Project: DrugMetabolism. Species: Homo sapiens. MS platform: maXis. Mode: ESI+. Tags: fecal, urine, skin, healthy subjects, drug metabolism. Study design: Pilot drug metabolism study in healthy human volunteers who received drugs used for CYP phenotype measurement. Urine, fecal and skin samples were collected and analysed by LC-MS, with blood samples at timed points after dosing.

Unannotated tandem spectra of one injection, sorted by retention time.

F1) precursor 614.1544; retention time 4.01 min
557.1632 [999]
498.1471 [603]
558.1655 [591]
499.1550 [295]
598.1647 [50]
559.1618 [45]
497.1415 [44]
573.1631 [43]
612.1685 [42]
384.9802 [41]
197.1073 [38]
475.0662 [38]
555.6954 [38]
572.1586 [38]
484.1385 [37]
283.0340 [35]
556.1562 [35]
555.1825 [34]
383.3320 [32]
380.7876 [31]
553.1351 [31]
279.1104 [30]

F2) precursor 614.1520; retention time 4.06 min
557.1644 [999]
558.1626 [205]
572.1487 [123]
307.2110 [89]
588.0973 [89]
598.2299 [89]
600.6340 [84]
80.9505 [82]
298.1382 [82]
401.1996 [80]
440.1341 [80]
483.1161 [80]
498.1444 [80]
452.2763 [75]
419.2462 [73]
573.1508 [73]
612.0297 [71]
406.8057 [68]
324.2914 [66]
516.1305 [66]
270.9801 [64]
215.0540 [61]

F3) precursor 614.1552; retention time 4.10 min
614.1628 [999]
557.1596 [774]
498.1529 [424]
572.1486 [396]
573.1452 [202]
559.1757 [174]
386.1847 [164]
558.1592 [153]
104.1092 [140]
612.1566 [133]
310.8661 [115]
533.2307 [112]
281.1275 [110]
404.1895 [102]
591.9901 [102]
355.9347 [97]
315.1352 [95]
378.8476 [95]
500.1668 [92]
215.0686 [89]
513.1146 [89]
567.3695 [89]

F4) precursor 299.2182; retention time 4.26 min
299.2205 [999]
97.1038 [48]
263.0172 [47]
203.1744 [44]
284.3010 [41]
145.0316 [32]
205.8292 [28]

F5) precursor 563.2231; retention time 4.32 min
387.1885 [999]
388.1909 [280]
563.2214 [127]
388.1309 [52]
332.8704 [38]
81.0687 [36]
393.1066 [36]
116.9935 [35]
221.0056 [34]
351.1532 [33]
343.2043 [31]
481.2219 [30]
400.1712 [29]
179.0716 [27]
243.0923 [27]
385.1837 [26]
247.0213 [24]
392.1102 [24]
407.1427 [24]
465.2076 [24]
428.2117 [23]
542.6196 [23]

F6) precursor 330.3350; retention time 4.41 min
330.3394 [999]
293.0795 [118]
280.9308 [115]
290.1457 [112]
213.0900 [103]
208.1723 [100]
328.3537 [94]
328.1172 [91]
125.1312 [75]
240.2679 [75]
283.2292 [48]

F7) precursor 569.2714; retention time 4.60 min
569.2747 [999]
393.2397 [226]
199.0205 [167]
394.2594 [161]
566.3607 [122]
395.0541 [119]
511.0584 [113]
211.9408 [96]
329.2097 [96]
532.3727 [93]
552.4384 [93]
311.1586 [88]
434.9138 [85]
482.6956 [82]
509.3951 [82]
366.2130 [79]
376.2458 [79]
440.9241 [76]
519.1158 [76]
245.7762 [74]
354.2475 [74]
463.9512 [74]

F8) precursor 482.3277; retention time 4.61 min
341.3029 [999]
342.3069 [295]
447.3351 [83]
445.3643 [65]
165.0745 [64]
478.1888 [58]
307.0038 [55]
250.9910 [53]
267.2797 [53]
310.3086 [51]
337.2749 [51]
479.3448 [50]
247.2110 [47]
294.2133 [41]
389.1591 [41]
462.3005 [41]
83.0866 [37]
452.7169 [36]
311.2386 [34]
341.2210 [34]
457.0913 [33]
463.2293 [31]

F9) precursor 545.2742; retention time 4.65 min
369.2394 [999]
545.2745 [877]
370.2434 [195]
200.0216 [104]
509.3135 [91]
181.0089 [89]
199.0199 [89]
284.9914 [89]
352.1472 [81]
196.8667 [79]
146.9827 [77]
159.0342 [73]
247.1705 [73]
361.2819 [68]
543.2652 [68]
165.0901 [66]
366.2111 [66]
369.1912 [64]
211.2387 [62]
524.7519 [62]
149.1340 [58]
173.0617 [58]

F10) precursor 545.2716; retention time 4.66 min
545.2745 [999]
369.2373 [220]
370.2449 [91]
199.0210 [80]
351.2291 [28]
217.0264 [27]
542.3121 [23]
371.2413 [19]
200.0216 [17]
185.0770 [15]
368.1815 [14]
424.1966 [14]
279.2163 [14]
404.2090 [14]
151.9565 [13]
455.1187 [13]
475.2424 [12]
378.0911 [12]
381.1841 [12]
543.2935 [11]
315.0097 [11]
373.3127 [11]

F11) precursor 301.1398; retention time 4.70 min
149.1293 [999]
153.1249 [875]
127.1505 [812]
141.0273 [781]
107.0536 [718]
123.1179 [703]
169.0185 [703]
299.1859 [703]
249.0600 [640]
135.1196 [625]
119.0826 [578]
206.1246 [562]
281.1259 [531]
125.1326 [515]
163.1463 [515]
131.0851 [500]
193.1590 [484]
290.1303 [468]
157.1004 [453]
265.2508 [437]
182.1938 [421]
109.1048 [406]

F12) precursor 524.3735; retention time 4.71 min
347.2584 [999]
524.3746 [787]
151.0381 [698]
184.0723 [632]
329.2488 [560]
348.2575 [248]
104.1079 [238]
175.0716 [137]
147.0831 [135]
488.2666 [116]
507.3601 [111]
179.0679 [108]
487.2681 [86]
189.0913 [85]
185.0708 [80]
371.2584 [71]
83.0430 [61]
396.2487 [60]
339.7907 [58]
506.3627 [58]
132.0151 [56]
131.0869 [55]

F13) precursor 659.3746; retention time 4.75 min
483.3469 [999]
659.3804 [931]
484.3486 [373]
623.1014 [173]
345.2305 [160]
479.6564 [154]
616.1254 [148]
657.3721 [145]
390.8910 [123]
402.6639 [105]
485.3376 [102]
590.2414 [102]
617.1664 [102]
138.0538 [99]
341.3127 [99]
429.0323 [99]
460.7746 [99]
546.9417 [99]
602.2357 [99]
616.1956 [99]
620.0172 [99]
400.0742 [92]

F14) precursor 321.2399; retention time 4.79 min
321.2378 [999]
201.8604 [56]
319.1648 [56]
263.1630 [54]
129.1279 [49]
319.2233 [41]

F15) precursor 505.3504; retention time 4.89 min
505.3522 [999]
283.1841 [543]
489.3510 [364]
503.3379 [263]
490.3517 [167]
467.1663 [165]
289.1768 [162]
337.2322 [136]
423.1966 [124]
133.0771 [118]
454.3630 [118]
487.3289 [118]
453.3436 [115]
502.3277 [115]
237.1419 [110]
280.0757 [107]
284.1770 [104]
195.0970 [101]
97.0645 [98]
162.0994 [95]
199.1248 [95]
375.2194 [95]

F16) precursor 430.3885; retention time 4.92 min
430.3921 [999]
311.2953 [788]
312.2952 [246]
245.1525 [158]
412.3102 [112]
194.9871 [75]
367.2263 [71]
137.0217 [70]
301.1248 [70]
298.0911 [62]
270.1050 [60]
428.3679 [60]
376.3413 [59]
294.2488 [53]
209.1136 [51]
415.3439 [49]
393.3376 [48]
416.2933 [48]
301.2518 [46]
330.1678 [46]
92.9661 [42]
427.2818 [42]

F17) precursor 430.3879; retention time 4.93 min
430.3910 [999]
311.2914 [594]
312.2905 [241]
428.2994 [109]
409.2779 [98]
313.3070 [96]
275.1552 [92]
133.0650 [85]
221.0240 [83]
408.7198 [79]
208.2128 [75]
238.2349 [70]
262.1177 [70]
135.0813 [66]
227.0953 [66]
404.2558 [66]
307.2715 [64]
375.3135 [64]
409.9644 [60]
139.0401 [57]
385.3153 [57]
411.3418 [57]

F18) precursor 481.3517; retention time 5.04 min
481.3485 [999]
479.3299 [244]
479.3653 [179]
339.2517 [145]
299.2550 [105]
340.2490 [94]
429.3299 [83]
439.2845 [76]
335.2614 [72]
366.2710 [62]
119.0635 [60]
303.2661 [60]
259.2022 [59]
448.3384 [59]
335.1879 [57]
193.1595 [55]
347.2173 [55]
449.2318 [55]
204.1775 [54]
347.2535 [54]
307.8656 [51]
373.2246 [51]

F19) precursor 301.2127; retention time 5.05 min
301.2155 [999]
245.2326 [119]
282.2746 [113]
177.1552 [72]
285.2206 [60]
135.1162 [58]
95.0845 [57]
281.2582 [57]
90.9774 [55]
259.2061 [55]
235.1685 [53]
179.9894 [48]
218.1935 [48]
184.0051 [46]
133.1024 [43]
264.2437 [34]
153.0170 [33]

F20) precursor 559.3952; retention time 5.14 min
559.4030 [999]
557.3832 [613]
557.4270 [266]
541.4001 [233]
504.2936 [200]
557.5828 [200]
242.1859 [179]
557.4838 [168]
85.1021 [157]
537.8192 [157]
231.0974 [153]
278.1993 [153]
395.2265 [153]
243.0533 [120]
356.1095 [120]
458.7107 [120]
461.3533 [120]
489.8218 [120]
453.2517 [117]
517.3090 [117]
521.2673 [117]
556.3972 [117]

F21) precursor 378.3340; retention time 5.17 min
378.3291 [999]
332.2883 [158]
337.1554 [141]
311.1977 [123]
342.2396 [121]
171.1014 [115]
309.2291 [115]
264.2544 [106]
271.2387 [106]
376.2213 [106]
271.1500 [95]
329.2000 [95]
334.2518 [92]
123.0786 [89]
298.1046 [89]
332.2663 [86]
294.1761 [83]
323.2243 [72]
293.1711 [60]
376.3049 [55]
189.1012 [52]
247.0937 [52]

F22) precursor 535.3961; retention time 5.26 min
535.3965 [999]
339.2488 [817]
533.3821 [357]
340.2544 [180]
253.1382 [42]
312.2502 [38]
219.1307 [30]
521.4286 [30]
341.2575 [28]
347.2867 [24]
532.3635 [24]
319.2199 [23]
255.1475 [22]
339.1940 [20]
519.4127 [20]
294.2433 [19]
503.4142 [19]
320.2294 [18]
275.1290 [17]
101.0589 [17]
337.2420 [17]
387.3007 [17]

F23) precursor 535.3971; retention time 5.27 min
535.3958 [999]
339.2501 [692]
533.3786 [286]
340.2551 [98]
532.3630 [54]
533.3212 [43]
341.2511 [22]
237.1460 [21]
517.3998 [20]
499.3796 [19]
284.1912 [19]
321.2297 [17]
253.1444 [16]
255.1486 [15]
337.2303 [15]
503.4172 [15]
533.2281 [15]
377.2634 [15]
283.1904 [15]
294.2407 [14]

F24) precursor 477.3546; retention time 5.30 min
477.3574 [999]
475.3428 [172]
291.2226 [53]
417.3611 [53]
431.3482 [53]
443.3562 [48]
457.3545 [41]
336.0096 [34]
417.2939 [34]
121.0813 [33]
273.2600 [33]
295.1192 [33]
331.2600 [33]
290.2569 [32]
284.0363 [31]
295.2346 [31]
441.3740 [31]
114.0649 [30]
431.4064 [30]
435.1809 [30]
461.3689 [30]
126.1042 [29]

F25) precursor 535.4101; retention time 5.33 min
339.2505 [999]
533.3856 [266]
340.2540 [233]
521.4221 [154]
503.4191 [107]
391.3552 [102]
519.3999 [102]
501.3887 [100]
283.1847 [84]
173.1038 [69]
140.1095 [65]
101.0591 [61]
357.2488 [58]
405.2614 [56]
500.3480 [52]
493.2650 [51]
237.1514 [49]
241.9982 [49]
393.2970 [49]
403.3456 [49]
303.1934 [48]
519.3649 [48]

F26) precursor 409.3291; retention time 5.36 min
409.3306 [999]
297.3228 [69]
391.1118 [63]
331.2490 [54]
348.3004 [48]
279.1882 [41]
353.3080 [41]
375.2819 [38]
391.3820 [38]
263.2025 [37]
310.1371 [37]
407.3263 [37]
392.3586 [35]
175.0644 [34]
223.2061 [34]
369.2222 [34]
371.1728 [26]

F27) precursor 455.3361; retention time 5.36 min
455.3325 [999]
438.7857 [97]
137.1310 [85]
413.3376 [85]
83.0860 [81]
397.1478 [77]
395.3544 [74]
439.3599 [74]
111.1196 [68]
379.2085 [67]
396.3571 [65]
453.2975 [65]
390.3500 [61]
185.0088 [59]
383.2815 [59]
428.8835 [56]
409.2335 [54]
419.3321 [54]
385.0235 [52]
245.2236 [50]
374.0079 [50]
151.1076 [47]

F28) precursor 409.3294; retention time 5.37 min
409.3289 [999]
391.3162 [157]
201.1664 [95]
347.3318 [93]
138.9837 [60]
262.2117 [60]
219.2132 [59]
125.1363 [57]
206.8993 [55]
203.1850 [51]
210.0650 [46]
394.2285 [46]
245.2245 [42]
393.3330 [42]
353.2611 [40]
389.3530 [40]
407.2428 [33]
295.2614 [29]

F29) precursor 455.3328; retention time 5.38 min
455.3315 [999]
403.3844 [237]
367.3371 [134]
439.3816 [125]
249.8140 [122]
325.1573 [108]
435.3186 [108]
251.0981 [96]
155.0833 [94]
125.0930 [92]
149.1357 [85]
391.3577 [85]
280.2663 [82]
326.7031 [80]
379.3371 [80]
439.3535 [80]
321.2871 [78]
125.1282 [75]
333.2548 [73]
453.2436 [73]
402.3462 [71]
453.1671 [63]

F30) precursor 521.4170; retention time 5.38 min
503.4120 [999]
501.3903 [850]
521.4231 [511]
405.2952 [502]
223.1702 [494]
163.1470 [446]
519.3996 [422]
485.3912 [416]
363.2586 [384]
504.4062 [380]
392.3560 [369]
502.3973 [354]
483.3876 [291]
129.0538 [253]
193.1657 [244]
371.2986 [244]
405.3696 [241]
101.0594 [235]
279.2282 [229]
458.4101 [223]
518.3964 [217]
121.1025 [208]

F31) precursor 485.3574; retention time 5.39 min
485.3633 [999]
245.1519 [130]
247.1542 [110]
450.4040 [82]
185.1142 [79]
263.1602 [75]
195.0938 [74]
83.0910 [72]
97.1042 [72]
223.2094 [69]
265.1758 [69]
149.1368 [65]
224.0752 [64]
153.1283 [62]
209.1184 [62]
165.1319 [60]
253.1223 [60]
279.2228 [59]
167.1428 [57]
223.1112 [57]
299.2642 [57]
247.2401 [55]

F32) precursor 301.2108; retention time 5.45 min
301.2109 [999]
258.2503 [127]
259.2480 [27]
276.2556 [26]
203.1473 [23]
240.2393 [20]
286.7686 [19]
101.0994 [18]
299.2614 [18]
275.8680 [17]
131.1042 [16]
225.0864 [15]
152.1469 [15]
181.1558 [15]
81.0702 [14]
82.0722 [14]
109.0996 [14]
257.2426 [13]
261.0454 [13]
299.3018 [13]
239.2276 [12]
260.1990 [12]

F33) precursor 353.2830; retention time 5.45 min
331.2984 [999]
313.2887 [568]
295.2819 [479]
349.1871 [363]
83.0866 [335]
129.0734 [308]
210.8946 [301]
351.2516 [287]
333.1742 [281]
249.1082 [274]
331.1696 [274]
131.0889 [267]
314.2987 [267]
97.1013 [246]
171.0032 [246]
174.0123 [240]
311.2681 [240]
111.1190 [226]
351.2099 [226]
186.9787 [219]
255.0662 [219]
149.1005 [212]

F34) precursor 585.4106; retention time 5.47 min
361.2318 [999]
585.4099 [784]
362.2363 [157]
583.4018 [40]
567.4036 [33]
583.2628 [31]
339.2493 [28]
327.2307 [25]
337.2233 [23]
290.1979 [21]
277.2137 [20]

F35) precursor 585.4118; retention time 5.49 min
361.2322 [999]
585.4096 [746]
362.2332 [204]
583.4001 [42]
339.2500 [35]

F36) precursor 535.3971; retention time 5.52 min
255.1559 [999]
535.3971 [828]
533.3834 [172]
256.1624 [159]
257.1610 [49]
253.1438 [42]
277.2166 [36]
255.1229 [33]
303.2315 [27]
283.1936 [23]

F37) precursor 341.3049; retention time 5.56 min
341.3080 [999]
285.2767 [323]
123.1158 [157]
198.9986 [157]
157.1218 [112]
185.1511 [109]
131.1054 [107]
113.1289 [95]
172.9852 [95]
89.0626 [90]
95.0866 [87]
159.0105 [84]
140.9517 [79]
159.1361 [73]
191.0056 [67]
125.0630 [65]
223.1007 [48]

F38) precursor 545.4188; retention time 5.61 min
545.4188 [999]
543.3987 [723]
506.4274 [250]
542.3824 [154]
524.4376 [131]
300.2577 [67]
529.4205 [57]
294.1444 [54]
175.1418 [53]
345.2822 [48]
543.2658 [48]
281.2505 [45]
469.3983 [44]
525.3899 [44]
233.2307 [43]
264.2479 [43]
302.2227 [43]
322.2531 [43]
142.1314 [42]
206.0318 [42]
470.4049 [41]
334.8492 [38]

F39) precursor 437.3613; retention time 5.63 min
437.3568 [999]
391.3588 [291]
307.2634 [78]
324.3116 [78]
97.1034 [77]
237.1779 [70]
95.0884 [61]
83.0845 [56]
207.2114 [56]
263.2361 [56]
147.1155 [48]
249.2375 [48]
418.3784 [48]
421.3554 [48]
126.1369 [46]
403.3783 [46]
435.2063 [46]
223.1643 [44]
270.2311 [44]
291.2720 [44]
396.3132 [43]
111.1140 [41]

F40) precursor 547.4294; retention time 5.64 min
545.4188 [999]
529.4277 [224]
265.1767 [191]
235.2040 [188]
531.4464 [160]
547.4282 [160]
253.2253 [157]
493.3889 [148]
109.0979 [145]
393.3215 [141]
511.4150 [141]
544.4150 [135]
324.2285 [132]
149.1366 [126]
243.0523 [126]
195.0468 [120]
203.1446 [120]
430.3001 [117]
261.2276 [114]
291.2179 [114]
417.3066 [114]
175.1466 [111]

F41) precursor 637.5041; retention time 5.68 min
637.5010 [999]
634.4787 [286]
635.4875 [172]
635.4376 [91]
635.3980 [90]
453.1030 [74]
597.3668 [68]
473.3561 [54]
609.3951 [52]
361.1457 [50]
394.9826 [48]
123.0400 [47]
319.2206 [44]
608.5853 [44]
407.6735 [43]
359.2204 [39]
153.1285 [38]
163.1103 [38]
354.1704 [38]
363.1561 [38]
499.3802 [38]
517.3318 [38]

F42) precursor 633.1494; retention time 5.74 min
633.1500 [999]
631.4539 [177]
357.0706 [101]
373.0953 [71]
224.0651 [58]
300.0660 [57]
615.4562 [56]
617.4186 [54]
597.3720 [49]
356.0697 [45]
561.3459 [45]
287.0055 [44]
339.2483 [44]
630.4516 [44]
616.4692 [38]
140.0663 [37]
335.2155 [36]
555.3041 [35]
570.4631 [31]
431.1138 [30]
472.3719 [30]
227.0379 [29]

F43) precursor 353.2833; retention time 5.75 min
353.2837 [999]
331.3034 [207]
332.3072 [207]
198.1921 [127]
351.2674 [127]
179.0722 [124]
193.0840 [112]
265.1541 [109]
161.1354 [107]
183.1356 [101]
243.1860 [95]
313.2695 [89]
351.1928 [81]
351.1747 [78]
93.0380 [75]
175.1550 [75]
313.2910 [75]
151.0339 [72]
244.1877 [72]
241.1317 [69]
249.2215 [60]
268.0580 [58]

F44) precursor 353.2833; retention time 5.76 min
353.2827 [999]
331.3008 [226]
313.2979 [185]
99.0620 [159]
351.2445 [127]
98.9833 [96]
139.0926 [94]
169.1967 [82]
295.1512 [79]
331.0897 [79]
349.3209 [79]
117.0616 [77]
127.0935 [72]
284.9859 [72]
311.2691 [72]
129.0540 [70]
115.0543 [65]
310.3481 [62]
277.2881 [60]
299.1655 [55]
167.0514 [48]
263.2155 [43]

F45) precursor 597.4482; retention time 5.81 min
597.4507 [999]
595.4331 [683]
577.4843 [399]
559.4747 [341]
279.2308 [252]
435.3445 [174]
561.4844 [163]
579.4972 [142]
560.4766 [132]
578.4811 [123]
391.3560 [115]
594.4760 [110]
263.2350 [107]
405.3723 [93]
403.3589 [79]
203.1241 [77]
185.1167 [71]
316.1961 [64]
562.4880 [60]
421.3672 [59]
375.3623 [58]
121.0999 [56]

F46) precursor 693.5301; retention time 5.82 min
693.5279 [999]
413.2861 [143]
691.5093 [103]
411.2702 [39]
646.4086 [35]
118.0858 [34]
644.4124 [34]
655.4176 [25]
365.2812 [24]
651.3616 [24]
691.4299 [23]
414.2925 [22]
611.4547 [21]
661.4239 [20]
140.0667 [20]
335.1856 [20]
497.3733 [20]
366.2985 [19]
415.3036 [19]
651.4066 [19]
143.1019 [18]
645.4042 [18]

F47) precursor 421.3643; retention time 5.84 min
421.3640 [999]
419.1784 [98]
419.3932 [88]
395.2328 [82]
403.3626 [80]
419.3542 [73]
361.2068 [70]
179.1532 [68]
400.2415 [68]
419.3224 [63]
193.0169 [62]
419.2733 [62]
311.2994 [59]
363.3564 [59]
97.1009 [57]
107.0836 [56]
197.2212 [56]
167.1488 [53]
305.9275 [53]
339.2019 [53]
346.3678 [53]
381.3660 [53]

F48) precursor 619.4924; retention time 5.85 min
617.4758 [999]
619.4899 [591]
339.2495 [158]
337.2343 [105]
616.4637 [33]
340.2540 [29]
540.0030 [26]

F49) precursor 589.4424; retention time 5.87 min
589.4429 [999]
300.1415 [447]
299.1387 [395]
587.5476 [379]
311.2169 [142]
587.4572 [104]
587.4312 [104]
417.3713 [67]
575.4692 [48]
339.2416 [44]
573.4544 [43]
587.3184 [43]
300.1137 [39]
301.1540 [38]
295.2343 [36]
310.2370 [36]
226.1208 [34]
337.2337 [34]
509.3217 [34]
587.3697 [33]
298.2397 [33]
80.9483 [31]

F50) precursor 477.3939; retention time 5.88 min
477.3961 [999]
475.3747 [594]
441.3723 [354]
425.3802 [214]
443.3792 [185]
461.3977 [156]
189.1622 [147]
97.1020 [131]
208.0624 [131]
359.2832 [118]
363.1736 [118]
263.1623 [112]
335.2906 [112]
419.3730 [112]
424.3879 [112]
87.0450 [109]
158.0059 [109]
192.1848 [109]
199.1371 [105]
291.2281 [105]
391.3084 [105]
423.3662 [105]

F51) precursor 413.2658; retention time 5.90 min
413.2621 [999]
107.8761 [317]
373.1858 [217]
411.3353 [161]
391.2060 [153]
411.2105 [109]
172.9946 [103]
393.2032 [100]
189.0130 [97]
411.2904 [92]
390.2163 [89]
397.3666 [89]
391.1721 [83]
187.0062 [81]
327.2216 [75]
357.7802 [72]
389.1890 [72]
301.1409 [70]
407.9720 [70]
343.3362 [67]
371.1669 [67]
155.0138 [64]

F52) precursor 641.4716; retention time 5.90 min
639.4608 [999]
641.4717 [999]
361.2343 [740]
638.5054 [140]
268.9095 [122]
121.0993 [117]
359.2281 [103]
175.9920 [97]
281.2530 [92]
358.9698 [90]
281.0421 [83]
187.0371 [79]
501.3843 [79]
129.0552 [77]
267.1207 [77]
429.4249 [74]
638.6007 [74]
552.3446 [72]
306.2828 [67]
283.2701 [65]
341.1043 [65]
393.1436 [65]

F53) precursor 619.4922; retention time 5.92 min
619.4918 [999]
617.4767 [365]
339.2497 [206]
340.2550 [54]
337.2349 [42]
540.0094 [17]
616.4635 [13]
475.9949 [13]
393.9713 [9]
477.9783 [9]
617.4050 [9]
341.2583 [8]
303.2362 [8]

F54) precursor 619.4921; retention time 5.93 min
619.4912 [999]
617.4758 [270]
339.2500 [245]
340.2534 [37]
337.2354 [36]
540.0064 [17]
616.4647 [9]
303.2316 [7]
475.9930 [6]
335.2183 [6]
393.9697 [6]

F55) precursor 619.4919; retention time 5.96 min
619.4916 [999]
339.2499 [195]
617.4755 [147]
340.2523 [44]
337.2322 [23]
616.4575 [11]
338.2373 [9]
539.9938 [9]
477.9830 [7]
303.2278 [6]
617.3978 [6]

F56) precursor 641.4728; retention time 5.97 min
641.4714 [999]
361.2316 [840]
639.4548 [153]
362.2375 [107]
561.3457 [42]
325.2055 [40]
639.4033 [39]
343.2216 [37]
417.2243 [32]
524.2881 [32]
511.3875 [30]
309.3243 [29]
107.0878 [27]
263.9991 [27]
197.1386 [27]
201.0316 [27]
602.4913 [27]
344.1341 [24]
361.0710 [24]
97.1022 [23]
279.2366 [23]
149.1330 [22]

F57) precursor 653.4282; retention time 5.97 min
391.1988 [999]
653.4346 [377]
393.1949 [307]
373.1840 [245]
394.1976 [201]
651.4141 [134]
392.2018 [127]
371.1641 [86]
389.1865 [84]
299.2613 [76]
375.1873 [75]
374.1851 [71]
263.2354 [65]
156.9776 [61]
185.1328 [60]
577.4828 [60]
395.1965 [57]
203.0388 [51]
375.1197 [50]
252.2062 [47]
342.3863 [41]
487.3313 [38]

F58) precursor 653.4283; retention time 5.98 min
391.1983 [999]
653.4283 [391]
393.1931 [386]
373.1919 [274]
392.2036 [225]
389.1833 [164]
371.1702 [146]
374.1835 [144]
619.4216 [93]
372.1726 [82]
394.2022 [77]
375.1917 [61]
170.9945 [50]
376.1818 [49]
281.2421 [48]
651.4033 [45]
650.4971 [42]
650.4452 [41]
610.4145 [39]
185.0151 [38]
373.1518 [38]
579.4818 [38]

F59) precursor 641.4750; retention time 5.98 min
641.4703 [999]
361.2314 [528]
359.2140 [113]
639.4516 [87]
362.2341 [70]
325.2189 [58]
360.2384 [46]
601.4853 [41]
639.4036 [41]
516.1910 [36]
339.2567 [34]
213.0773 [33]
327.2352 [33]
627.4766 [32]
579.4788 [30]
350.4203 [29]
339.1787 [28]
361.1738 [26]
571.3678 [25]
295.2351 [24]
344.2197 [24]
195.1440 [24]

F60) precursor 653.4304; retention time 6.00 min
391.1986 [999]
373.1861 [459]
653.4318 [356]
393.1967 [244]
389.1861 [114]
651.4142 [98]
394.1900 [86]
619.4226 [80]
201.0396 [71]
375.1828 [66]
392.1962 [60]
621.4464 [57]
651.5081 [49]
281.2437 [46]
635.4204 [46]
199.0240 [45]
372.1803 [42]
325.1672 [41]
213.0252 [38]
303.0775 [38]
121.0995 [36]
320.0849 [34]

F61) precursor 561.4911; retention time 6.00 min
559.5159 [999]
561.4890 [880]
559.4691 [673]
279.2311 [187]
223.1692 [169]
291.2316 [169]
403.3464 [164]
123.1152 [149]
323.2552 [137]
282.2801 [130]
543.4690 [117]
471.3917 [108]
305.2429 [106]
545.4880 [103]
83.0892 [101]
445.4064 [101]
186.1332 [97]
558.4420 [92]
559.5632 [92]
292.1033 [90]
493.4427 [90]
542.4492 [90]

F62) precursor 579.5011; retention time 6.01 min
559.4728 [999]
561.4865 [865]
577.4413 [458]
577.4757 [438]
265.2208 [432]
560.4724 [424]
263.2364 [343]
541.4595 [296]
135.1147 [268]
405.3702 [232]
562.5097 [223]
209.1539 [215]
133.0981 [206]
167.1418 [206]
95.0822 [195]
577.3666 [190]
251.1994 [187]
543.5047 [187]
559.5245 [187]
544.4809 [176]
543.4720 [173]
279.2331 [167]

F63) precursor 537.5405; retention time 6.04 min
282.2796 [999]
537.5350 [448]
281.2959 [359]
299.3035 [330]
283.2836 [241]
300.3061 [44]
507.8338 [30]
299.2514 [30]
517.4684 [27]
89.0694 [26]
534.4570 [25]
202.0614 [24]
501.4681 [24]
117.0711 [23]
503.4536 [23]
310.3006 [22]
239.1557 [21]
489.3011 [21]
284.2936 [21]
125.0922 [20]
230.9866 [20]
